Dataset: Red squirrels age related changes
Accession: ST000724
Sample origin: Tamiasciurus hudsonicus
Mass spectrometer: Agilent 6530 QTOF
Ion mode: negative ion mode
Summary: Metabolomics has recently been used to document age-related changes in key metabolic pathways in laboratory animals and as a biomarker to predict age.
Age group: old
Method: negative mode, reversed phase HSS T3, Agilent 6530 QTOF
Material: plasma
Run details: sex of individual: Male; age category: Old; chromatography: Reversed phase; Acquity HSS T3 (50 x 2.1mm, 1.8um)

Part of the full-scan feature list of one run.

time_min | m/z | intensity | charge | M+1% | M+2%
16.94 | 365.212 | 3.1e3 | - | - | -
16.94 | 397.221 | 2.6e3 | 1 | 23 | -
16.94 | 347.182 | 2.0e3 | - | - | -
16.95 | 387.189 | 2.8e3 | - | - | -
16.97 | 513.270 | 3.4e3 | 1 | 45 | -
16.98 | 429.207 | 2.2e3 | 1 | 34 | -
16.98 | 233.861 | 1.7e3 | - | - | -
16.99 | 479.152 | 3.3e3 | 1 | 27 | -
17.00 | 401.136 | 7.0e3 | - | - | -
17.00 | 379.154 | 6.6e3 | 1 | 23 | 37
17.00 | 473.135 | 2.5e3 | - | - | -
17.00 | 443.103 | 2.1e3 | 1 | 29 | -
17.01 | 709.340 | 5.5e3 | 1 | 40 | 13
17.01 | 403.136 | 2.4e3 | - | - | -
17.02 | 231.160 | 4.2e3 | 1 | 18 | -
17.03 | 277.108 | 5.9e3 | 1 | 19 | -
17.04 | 329.177 | 8.0e3 | 1 | 25 | -
17.04 | 347.173 | 4.2e3 | 1 | 23 | -
17.04 | 525.268 | 3.0e3 | 1 | 33 | -
17.05 | 215.165 | 2.7e3 | - | - | -
17.07 | 335.222 | 4.2e3 | 1 | 23 | -
17.07 | 637.357 | 1.7e3 | 1 | 38 | 30
17.07 | 407.279 | 4.5e3 | 1 | 30 | -
17.07 | 327.217 | 2.9e3 | - | - | -
17.08 | 381.226 | 1.8e3 | - | - | -
17.10 | 413.217 | 6.5e3 | 1 | 26 | -
17.11 | 495.259 | 1.1e4 | 1 | 33 | 12
17.11 | 405.214 | 7.2e3 | 1 | 23 | -
17.11 | 498.288 | 6.7e3 | 1 | 30 | -
17.12 | 655.298 | 4.1e3 | 1 | 39 | 19
17.12 | 239.128 | 2.2e3 | - | - | -
17.12 | 253.106 | 2.0e3 | - | - | -
17.12 | 331.187 | 2.2e3 | 1 | 18 | -
17.13 | 201.149 | 5.8e3 | 1 | 15 | -
17.13 | 500.232 | 4.5e3 | - | - | -
17.13 | 253.109 | 2.2e3 | - | - | -
17.14 | 561.232 | 2.0e3 | 1 | 34 | -
17.16 | 345.207 | 4.8e3 | 1 | 24 | -
17.17 | 507.226 | 5.0e3 | 1 | 28 | -
17.17 | 333.207 | 4.0e3 | 1 | 30 | -
17.18 | 625.359 | 2.1e3 | 1 | 40 | -
17.19 | 527.284 | 2.9e3 | 1 | 28 | -
17.19 | 397.221 | 2.0e3 | 1 | 37 | -
17.20 | 365.208 | 2.2e3 | 1 | 30 | 55
17.22 | 491.230 | 5.0e3 | 1 | 31 | -
17.22 | 331.243 | 2.5e3 | 1 | 23 | -
17.22 | 215.165 | 3.6e3 | 1 | 15 | -
17.22 | 274.184 | 2.2e3 | - | - | -
17.24 | 323.184 | 1.1e4 | 1 | 18 | 6
17.24 | 510.277 | 5.5e3 | - | - | -
17.24 | 426.067 | 3.4e3 | 1 | 24 | 65
17.24 | 228.161 | 3.3e3 | - | - | -
17.24 | 390.091 | 2.6e3 | 1 | 38 | 35
17.24 | 385.167 | 2.4e3 | - | - | -
17.24 | 391.173 | 2.0e3 | - | - | -
17.26 | 577.253 | 2.4e3 | 1 | 35 | 26
17.27 | 415.233 | 2.5e3 | 1 | 30 | -
17.27 | 489.214 | 2.0e3 | 1 | 39 | -
17.27 | 189.095 | 1.9e3 | - | - | -
17.28 | 512.268 | 4.8e3 | - | - | -
17.28 | 331.186 | 4.7e3 | 1 | 22 | -
17.28 | 377.137 | 1.7e3 | - | - | -
17.29 | 671.292 | 5.8e3 | 1 | 43 | -
17.29 | 651.338 | 2.0e3 | 1 | 49 | -
17.30 | 511.260 | 8.1e3 | - | - | -
17.30 | 387.167 | 4.4e3 | 1 | 25 | -
17.31 | 513.271 | 6.9e3 | - | - | -
17.31 | 335.221 | 1.9e3 | - | - | -
17.32 | 327.217 | 2.4e3 | 1 | 31 | -
17.32 | 515.266 | 1.9e3 | - | - | -
17.32 | 477.250 | 1.2e4 | 1 | 28 | 12
17.32 | 215.869 | 2.6e3 | - | - | -
17.32 | 577.241 | 1.9e3 | - | - | -
17.34 | 514.262 | 6.1e3 | - | - | -
17.34 | 255.079 | 1.7e3 | - | - | -
17.35 | 213.149 | 6.3e3 | 1 | 16 | -
17.37 | 389.088 | 7.9e3 | - | - | -
17.38 | 347.186 | 5.6e3 | 1 | 24 | -
17.39 | 495.260 | 7.1e3 | - | - | -
17.39 | 581.282 | 6.6e3 | 1 | 34 | 16
17.41 | 497.276 | 1.1e4 | - | - | -
17.41 | 349.201 | 5.9e3 | 1 | 22 | -
17.41 | 498.287 | 5.5e3 | 1 | 32 | -
17.41 | 215.868 | 1.9e3 | - | - | -
17.42 | 366.174 | 2.5e3 | - | - | -
17.42 | 241.144 | 2.0e3 | - | - | -
17.42 | 177.164 | 3.3e3 | 1 | 15 | -
17.42 | 336.158 | 1.7e3 | 1 | 35 | -
17.43 | 298.184 | 8.9e3 | 1 | 24 | 9
17.43 | 334.164 | 2.7e3 | - | - | -
17.44 | 359.172 | 6.8e3 | 1 | 22 | 9
17.45 | 175.022 | 2.0e3 | - | - | -
17.46 | 511.264 | 3.1e3 | - | - | -
17.46 | 494.254 | 1.7e3 | - | - | -
17.47 | 309.171 | 8.7e3 | 1 | 20 | -
17.47 | 417.210 | 2.1e3 | - | - | -
17.47 | 673.308 | 4.5e3 | - | - | -
17.47 | 644.309 | 2.2e3 | 1 | 46 | 17
17.49 | 397.257 | 1.1e4 | 1 | 24 | -
17.49 | 245.092 | 1.1e4 | 1 | 12 | 35
